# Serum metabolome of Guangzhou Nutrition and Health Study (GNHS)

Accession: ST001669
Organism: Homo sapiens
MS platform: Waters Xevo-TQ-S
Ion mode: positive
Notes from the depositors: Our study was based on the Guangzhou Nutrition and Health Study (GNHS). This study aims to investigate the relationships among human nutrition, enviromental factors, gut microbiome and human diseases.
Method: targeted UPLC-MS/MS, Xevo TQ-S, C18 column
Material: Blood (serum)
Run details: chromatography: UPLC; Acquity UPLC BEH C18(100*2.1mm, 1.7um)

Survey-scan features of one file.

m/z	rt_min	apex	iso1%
308.000	2.13	1.4e4	-
256.000	2.14	4.4e3	-
273.100	2.15	1.3e3	-
308.000	2.18	3.0e4	-
131.900	2.21	1.9e4	-
267.100	2.21	5.9e3	-
376.100	2.22	5.3e4	-
226.000	2.22	1.3e4	-
308.000	2.23	2.3e4	-
279.000	2.24	1.1e4	-
267.100	2.27	2.0e3	-
251.000	2.29	9.5e6	-
342.200	2.30	2.8e3	-
267.100	2.30	3.8e3	-
256.000	2.31	6.6e3	-
483.000	2.32	2.1e4	-
131.900	2.33	1.9e4	-
308.000	2.36	2.0e4	-
267.100	2.40	7.5e3	-
308.000	2.41	1.9e4	-
226.000	2.43	1.1e4	-
339.200	2.44	8.2e3	-
267.100	2.46	9.6e3	-
131.900	2.47	1.4e4	-
308.000	2.47	9.5e3	-
339.200	2.48	4.2e3	-
256.000	2.50	9.8e3	-
273.100	2.51	6.1e3	-
251.000	2.53	4.1e4	-
226.000	2.54	1.5e4	-
267.100	2.61	1.1e4	-
226.000	2.61	7.8e3	-
131.900	2.61	9.3e3	-
308.000	2.61	4.3e4	-
279.000	2.63	1.8e4	-
325.100	2.65	3.9e3	-
256.000	2.66	4.2e3	-
226.000	2.67	1.3e4	-
325.100	2.71	5.7e3	-
342.200	2.71	3.0e6	-
